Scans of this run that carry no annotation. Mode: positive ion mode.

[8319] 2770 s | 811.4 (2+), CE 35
456.2:273
665.8:664
666.4:674
680.1:5093
681.0:914
722.4:484
723.1:956
727.8:457
736.7:10000
737.5:1925
787.9:577
788.6:1317
793.7:896
801.7:378
994.5:271
1065.5:583
1066.6:423
1164.6:1487
1165.6:1215
1166.6:356
1221.6:611
1222.7:598

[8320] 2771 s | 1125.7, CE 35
864.6:257
995.6:616
996.6:706
1038.8:345
1039.7:399
1065.8:955
1066.7:10000
1067.6:8740
1096.6:358
1097.7:350
1106.7:2195
1107.7:2773

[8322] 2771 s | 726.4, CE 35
308.4:1688
366.5:434
388.1:932
393.7:445
397.3:486
425.5:958
436.9:509
444.5:552
513.3:612
584.5:542
585.7:1236
604.6:495
608.3:7476
609.3:10000
609.9:874
610.6:1055
628.5:1829
661.0:1879
689.2:392
693.8:1013
707.3:1256
708.4:2056

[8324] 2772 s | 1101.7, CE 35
339.2:450
372.4:256
391.3:311
485.3:2205
486.3:967
504.4:438
514.2:215
598.3:391
606.8:229
607.4:826
632.3:341
647.4:3364
664.7:424
665.3:10000
745.4:434
891.4:678
892.5:509
970.4:715
988.5:410
1043.4:1787
1073.5:263
1083.6:3518

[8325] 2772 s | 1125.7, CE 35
864.5:293
995.7:1035
996.7:553
1038.6:381
1039.7:390
1063.8:228
1066.1:2274
1066.7:10000
1067.6:8589
1096.6:539
1097.8:398
1106.6:2859
1107.7:2164

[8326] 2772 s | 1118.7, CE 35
591.5:456
665.6:1171
681.3:1243
722.6:1193
736.8:2778
765.6:326
798.7:437
822.3:1715
897.6:920
962.7:325
963.9:1246
965.7:796
1008.6:2976
1034.8:502
1061.5:1241
1075.9:1327
1088.6:638
1090.5:3030
1091.6:10000
1100.9:881
1101.6:2485

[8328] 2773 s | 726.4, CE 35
283.2:430
289.4:419
293.4:420
327.4:257
349.4:814
433.0:711
444.4:961
516.1:410
542.6:470
579.5:414
601.7:295
607.4:1492
608.5:6763
609.3:10000
627.5:381
628.4:334
637.1:534
681.0:1312
686.6:458
707.6:2290
708.5:1469
710.4:457

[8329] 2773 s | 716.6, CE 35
250.8:248
536.5:972
554.4:10000
698.2:362

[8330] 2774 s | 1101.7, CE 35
339.2:513
357.2:296
372.3:331
391.4:446
485.3:1769
486.2:983
504.3:759
607.3:998
632.4:307
637.2:341
647.2:2822
665.3:10000
730.3:236
745.3:370
891.4:859
892.4:762
970.4:381
988.6:288
1043.6:1855
1073.7:478
1083.0:309
1083.6:3149

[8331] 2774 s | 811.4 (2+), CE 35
665.8:490
666.5:664
680.1:4705
681.1:1096
722.7:1254
727.7:491
736.6:10000
737.6:1550
788.2:1866
789.1:446
793.2:646
794.1:481
801.7:563
994.4:469
995.7:312
1065.6:716
1066.5:294
1164.7:1514
1165.6:1152
1166.7:251
1221.6:417
1222.6:539

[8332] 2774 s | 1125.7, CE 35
864.6:200
995.6:805
996.7:524
1038.6:310
1039.7:324
1066.2:2003
1066.9:10000
1067.7:6445
1096.7:415
1097.8:336
1106.7:2279
1107.7:2301

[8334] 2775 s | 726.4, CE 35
338.9:722
342.1:1815
366.0:861
373.4:635
384.5:1111
390.5:1423
398.3:1287
417.3:501
457.2:312
466.7:707
499.5:673
525.6:694
527.7:2087
608.4:5679
609.3:10000
613.0:945
628.6:615
670.3:894
680.1:1096
694.5:844
707.9:1121
709.4:1368

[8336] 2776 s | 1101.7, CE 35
339.3:665
357.4:272
391.4:298
485.3:2659
486.3:410
504.3:435
514.3:252
536.2:247
607.3:1129
619.3:257
632.4:447
647.3:2678
665.3:10000
745.4:327
833.6:254
874.1:266
891.5:788
892.4:860
970.5:729
988.3:374
1043.5:1403
1083.6:3186

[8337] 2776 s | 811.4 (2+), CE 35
308.2:282
666.2:1471
667.1:282
680.2:4368
681.1:982
722.8:1021
723.5:271
727.8:500
736.7:10000
737.5:2073
788.3:1753
789.0:497
793.2:743
794.1:414
994.5:332
1065.5:607
1066.5:623
1164.6:1322
1165.6:1255
1166.6:531
1221.6:421
1222.7:406

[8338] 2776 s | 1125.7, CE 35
995.0:250
995.7:705
996.6:609
1038.7:372
1039.7:302
1062.8:207
1066.1:2493
1066.7:10000
1067.6:8442
1096.6:428
1097.7:262
1106.6:2847
1107.6:2137

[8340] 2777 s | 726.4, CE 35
407.4:413
411.6:891
430.2:562
496.3:1089
503.4:649
516.4:518
517.1:1050
518.5:457
542.4:1091
584.4:1257
608.3:5293
609.2:10000
627.5:469
633.3:868
665.1:401
670.3:404
677.6:1097
679.4:1050
680.6:999
685.5:724
707.2:1334
708.6:909

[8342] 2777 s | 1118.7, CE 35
663.6:1835
705.2:1942
748.7:3179
763.6:3293
799.4:1941
829.1:1826
835.5:743
868.5:879
875.7:1542
890.3:10000
896.7:2397
901.4:1653
910.6:1256
935.9:836
951.9:1193
962.5:3042
1008.5:1422
1075.4:6104
1076.0:2905
1091.5:3330
1099.7:1239
1101.7:1516

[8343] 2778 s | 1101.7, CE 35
339.3:627
372.0:254
391.2:266
485.3:2247
486.3:762
504.3:551
514.2:288
598.4:282
607.3:1077
647.3:3059
665.3:10000
745.4:471
834.2:255
875.6:289
891.3:551
892.4:640
970.6:751
988.5:421
1043.4:1864
1073.5:411
1083.1:547
1083.8:2607

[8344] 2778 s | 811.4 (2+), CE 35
308.4:260
666.1:1357
679.7:1992
680.5:3535
722.7:1578
723.5:347
728.1:642
736.7:10000
737.5:1893
788.2:1638
788.9:433
793.1:620
793.9:322
801.8:497
994.5:393
1065.5:707
1066.5:354
1164.6:1472
1165.6:1033
1166.6:382
1221.6:422
1222.6:450

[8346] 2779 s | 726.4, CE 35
216.3:528
273.1:587
368.7:579
404.5:923
421.5:848
431.1:2625
465.4:851
508.5:679
544.1:455
577.3:440
579.7:1310
590.3:402
598.9:828
599.9:352
608.4:5645
609.4:10000
613.3:935
627.4:352
628.6:1353
679.6:756
707.9:3196
718.2:1220

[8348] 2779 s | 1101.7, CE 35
339.2:682
357.2:231
391.3:260
485.3:1890
486.2:685
504.4:480
514.4:282
535.9:243
598.4:381
607.2:1196
619.4:247
632.4:337
647.3:2993
665.3:10000
745.4:272
833.5:318
891.5:766
892.4:551
970.6:567
988.5:404
1043.5:1696
1083.6:2908

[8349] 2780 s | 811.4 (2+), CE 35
666.1:1366
667.0:295
680.1:4785
680.9:698
722.4:563
723.2:834
727.8:385
736.6:10000
737.5:1923
788.1:1797
789.0:327
793.6:926
801.8:619
994.4:314
995.5:280
1065.5:557
1066.4:567
1164.6:1372
1165.6:1270
1166.6:561
1221.6:692
1222.7:450

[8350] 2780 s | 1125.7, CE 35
995.7:691
996.7:430
1038.7:421
1039.7:243
1066.0:1473
1066.7:10000
1067.7:6172
1096.6:404
1097.7:247
1106.6:2742
1107.7:1577

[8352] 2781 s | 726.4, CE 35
292.9:407
365.4:682
424.3:1279
453.5:947
487.4:593
503.1:810
510.5:417
585.5:692
608.0:2683
608.8:4019
609.4:10000
611.9:1649
627.5:503
628.2:823
635.9:773
642.2:426
683.6:822
693.1:438
699.3:531
707.6:2373
708.4:1895
717.7:766

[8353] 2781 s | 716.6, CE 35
341.1:392
429.0:346
536.7:737
554.3:10000
698.4:457

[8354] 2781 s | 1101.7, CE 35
339.3:407
391.4:226
485.3:2357
486.3:708
504.3:354
514.3:308
598.5:441
607.3:828
632.3:271
647.4:2920
665.2:10000
745.4:453
833.4:213
834.4:248
859.4:233
891.5:793
892.5:584
970.4:689
988.4:393
1042.9:224
1043.6:1187
1083.6:3374

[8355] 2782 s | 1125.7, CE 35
864.6:244
865.6:210
995.6:707
996.6:790
1038.6:334
1039.7:256
1066.6:8301
1067.7:10000
1096.7:307
1097.8:324
1106.7:1747
1107.7:2781

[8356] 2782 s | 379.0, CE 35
310.0:3225
311.0:10000

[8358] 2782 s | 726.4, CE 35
357.8:380
437.2:238
449.1:310
464.7:220
499.2:514
572.4:201
588.6:429
589.6:541
605.1:367
608.2:1482
609.4:10000
614.3:560
621.2:312
627.5:229
637.3:281
667.5:213
669.2:289
707.8:696
708.7:201

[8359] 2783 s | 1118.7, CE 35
518.6:1732
540.4:2834
579.6:3037
746.0:3291
748.8:3257
779.4:4150
787.5:5488
791.5:1609
793.4:1234
827.5:5410
877.9:2429
880.3:3757
944.7:5869
1005.7:2803
1008.7:5537
1013.5:9707
1050.2:2463
1075.6:2708
1089.8:8096
1092.1:4395
1100.8:10000

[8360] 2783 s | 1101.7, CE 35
339.3:571
357.2:262
372.3:282
485.3:1768
486.2:450
504.4:345
536.3:230
598.3:305
607.2:1292
632.3:435
647.4:2939
665.2:10000
745.5:229
834.4:224
873.5:226
891.4:578
892.3:677
970.4:515
988.5:408
1043.0:544
1043.6:2031
1083.7:3689

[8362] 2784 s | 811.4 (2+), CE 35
666.2:1426
667.0:295
680.1:5361
681.1:964
722.7:1603
723.6:358
728.4:327
736.6:10000
737.5:2244
788.1:1572
789.0:486
793.2:685
794.1:674
801.7:590
994.4:385
1065.4:535
1066.6:444
1164.5:1497
1165.6:1042
1166.7:332
1221.7:780
1222.7:445

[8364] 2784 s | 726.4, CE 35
318.8:355
409.2:206
432.2:720
443.6:440
459.6:812
513.3:458
521.3:328
526.7:271
567.2:346
579.3:637
608.4:2883
609.3:10000
613.2:486
627.7:241
707.7:1035
711.3:553

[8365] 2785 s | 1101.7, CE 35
339.1:434
357.2:385
391.3:375
485.3:2382
486.4:670
504.2:403
514.3:260
536.3:268
598.4:299
607.3:903
632.4:269
647.3:2900
665.3:10000
745.3:444
834.0:259
875.4:318
891.5:688
892.4:454
970.5:572
988.5:491
1043.4:1675
1083.6:2832

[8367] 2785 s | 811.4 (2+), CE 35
666.1:1115
666.9:330
680.1:4285
681.0:836
722.7:954
723.5:219
727.8:471
728.7:219
736.8:10000
787.8:607
788.6:1339
793.2:640
794.0:320
994.5:223
995.4:275
1065.5:471
1066.5:457
1164.6:1046
1165.6:1080
1166.6:333
1221.6:370
1222.7:598

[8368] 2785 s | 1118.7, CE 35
378.2:4128
544.7:1666
654.4:3276
668.3:1635
736.2:2585
781.0:1665
789.4:2109
794.3:4844
838.7:1528
866.5:3979
879.7:2622
920.4:3225
948.7:2175
958.6:2128
964.7:5166
975.7:4534
986.8:2386
1008.6:1104
1061.9:3218
1075.6:5391
1091.7:10000
1100.1:3491

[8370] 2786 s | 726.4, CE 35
237.1:383
322.5:593
340.9:351
413.2:814
431.5:852
437.5:858
446.4:1022
515.2:552
524.7:369
575.5:368
577.5:639
579.5:1205
589.4:696
597.4:500
608.6:5049
609.4:10000
611.7:532
612.6:1158
630.0:1539
681.8:1191
707.7:878
708.8:1527

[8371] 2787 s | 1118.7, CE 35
666.4:1065
682.6:8149
728.7:6758
769.2:4731
816.4:875
849.7:7808
865.4:1718
897.0:2520
910.7:3960
956.6:4236
962.6:8394
977.5:972
989.3:3550
1007.7:8867
1008.5:1666
1073.2:4341
1074.4:870
1075.6:6094
1090.3:6670
1091.6:10000
1101.5:2108

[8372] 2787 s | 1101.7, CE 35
339.2:537
391.2:377
485.3:2062
486.3:745
504.4:324
514.3:303
536.3:293
598.4:445
607.4:794
632.4:392
647.4:2942
665.3:10000
745.5:217
873.5:208
891.4:496
892.4:531
970.3:743
988.5:338
1043.3:1614
1083.5:3076

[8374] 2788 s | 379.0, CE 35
310.0:3052
311.0:10000

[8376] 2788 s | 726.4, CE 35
227.3:741
304.4:739
320.1:925
329.1:1194
363.6:734
384.3:809
429.3:1148
454.3:1225
499.5:529
505.5:1372
541.2:1201
577.4:684
608.5:4395
609.3:10000
611.2:1097
613.3:2231
614.8:740
627.7:652
677.8:1298
685.4:500
707.3:1908
708.9:1870

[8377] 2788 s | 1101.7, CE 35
339.2:299
357.2:276
372.2:223
391.2:373
485.3:1763
486.2:1142
504.2:450
514.1:254
598.3:298
607.3:945
632.4:411
647.3:3320
665.4:10000
745.4:338
874.4:261
891.4:531
892.4:550
970.6:588
988.5:369
1043.6:1764
1073.5:277
1083.6:3076

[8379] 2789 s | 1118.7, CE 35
624.5:1399
649.6:1857
738.6:4932
770.1:1566
776.1:1962
776.7:1498
781.6:1925
823.7:1866
837.2:629
851.6:2037
859.5:2019
874.5:2722
893.3:767
909.6:1049
910.3:748
916.7:1467
948.6:3540
962.6:807
984.2:2773
1008.7:4563
1026.2:787
1091.6:10000

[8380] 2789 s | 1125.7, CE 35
995.6:549
996.6:565
1038.6:295
1039.7:454
1065.7:534
1066.7:7725
1067.6:10000
1096.6:304
1097.7:409
1106.7:1632
1107.7:2700

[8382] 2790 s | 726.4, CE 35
275.5:368
342.2:307
343.5:1427
352.3:859
469.5:419
487.5:514
498.8:537
539.5:322
561.4:414
585.2:980
587.6:450
606.5:427
608.2:2460
609.3:10000
614.9:596
630.4:327
654.2:1384
655.8:457
685.0:446
689.7:460
690.4:674
707.5:1904

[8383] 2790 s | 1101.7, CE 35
339.2:598
391.3:211
485.2:1736
486.2:813
504.2:286
514.2:231
536.1:204
598.3:311
607.3:1089
632.3:254
647.3:2834
665.3:10000
730.2:211
891.4:698
892.3:680
970.4:555
988.7:287
1043.4:1823
1073.6:284
1083.1:319
1083.7:2393

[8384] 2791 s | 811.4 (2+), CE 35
308.2:224
665.8:514
666.5:1220
680.2:5308
722.7:1149
728.1:474
736.7:10000
737.5:1616
788.2:1421
789.0:273
793.2:753
794.0:417
801.7:436
994.5:324
995.5:263
1065.5:648
1066.6:428
1164.5:1337
1165.6:1133
1166.6:315
1221.6:473
1222.6:547

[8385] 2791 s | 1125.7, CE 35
995.6:725
996.7:547
1038.8:320
1039.7:225
1066.6:10000
1067.7:8374
1096.8:272
1097.7:301
1106.7:2148
1107.7:2295

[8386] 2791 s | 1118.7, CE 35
526.9:1121
584.5:1218
588.2:2382
736.5:1218
763.6:2048
765.4:1881
777.8:1412
781.3:1354
789.6:2910
794.7:3701
835.5:5806
849.5:2030
851.1:1254
877.9:2688
928.8:3242
949.0:3645
966.9:3032
976.5:2396
1073.6:1410
1075.2:2761
1091.0:2410
1091.8:10000

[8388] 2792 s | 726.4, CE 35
285.0:366
410.5:291
431.4:667
448.2:326
459.3:368
460.4:333
469.6:383
523.5:366
554.2:986
565.2:372
584.4:427
585.6:546
608.4:1375
609.3:10000
612.5:454
625.7:464
626.4:468
628.4:292
655.4:433
676.8:266
681.4:605
708.4:1021

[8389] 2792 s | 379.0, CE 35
310.0:3052
311.0:10000

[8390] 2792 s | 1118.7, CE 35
404.0:3350
586.3:2571
602.2:2900
684.6:785
694.5:1459
697.2:2527
722.5:432
731.4:901
768.8:3125
791.9:902
825.9:667
909.3:1952
910.4:3958
948.5:2937
962.8:3813
1008.7:2106
1013.0:3354
1035.3:2100
1075.5:2532
1091.5:10000

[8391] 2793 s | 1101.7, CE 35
339.3:721
485.2:2158
486.3:795
504.4:494
514.2:476
598.4:213
607.3:1098
619.5:277
647.3:3269
665.3:10000
745.3:401
834.4:368
859.2:240
891.5:611
892.4:762
970.5:604
988.5:488
1043.5:1709
1073.4:253
1083.6:2861

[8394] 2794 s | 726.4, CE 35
304.1:393
358.4:1021
445.0:327
463.8:354
516.0:406
519.2:393
536.3:1216
545.5:352
559.1:2375
563.8:402
571.4:592
585.2:771
608.5:3538
609.3:10000
611.4:591
612.5:453
613.2:318
627.5:377
628.3:343
637.3:408
683.0:326
707.7:1295

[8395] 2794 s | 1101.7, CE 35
339.2:648
372.3:460
391.3:412
485.3:2305
486.3:908
504.3:391
514.3:298
598.3:403
607.3:1157
632.4:292
647.4:3171
665.2:10000
745.2:353
873.5:257
891.4:774
892.4:462
970.5:618
988.5:489
1043.3:1843
1073.5:319
1083.5:3657

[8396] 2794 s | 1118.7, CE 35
727.3:3855
746.1:1741
758.3:3477
777.6:1506
859.6:2673
877.5:1827
878.6:7900
895.6:3096
909.6:6274
910.8:1742
918.6:6577
923.7:3416
930.8:7295
948.8:2303
962.8:7114
982.1:1503
1008.9:3232
1021.6:9087
1089.8:10000
1090.6:7163
1091.7:6450
1101.1:7529

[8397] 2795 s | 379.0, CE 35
310.0:2893
311.0:10000

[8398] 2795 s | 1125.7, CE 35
864.5:200
995.6:722
996.6:492
1038.7:344
1039.7:245
1066.0:1641
1066.7:10000
1067.6:6226
1096.6:424
1097.7:260
1106.6:2651
1107.7:1766

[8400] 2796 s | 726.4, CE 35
384.1:474
469.2:685
513.3:462
553.3:587
559.6:383
579.4:912
585.3:1460
588.6:837
592.0:958
600.6:377
608.6:3860
609.3:10000
613.3:439
614.3:1045
621.8:461
627.7:338
637.8:457
638.5:773
681.1:323
690.5:303
707.5:1396
708.7:1152

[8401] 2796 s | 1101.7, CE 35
339.2:452
372.3:296
391.3:226
485.4:1476
486.3:775
504.3:485
514.2:263
536.3:236
598.5:265
607.2:781
646.8:312
647.4:2612
665.4:10000
745.4:254
834.5:248
891.5:566
892.4:335
970.4:625
988.7:309
1043.4:2139
1073.5:221
1083.6:3975
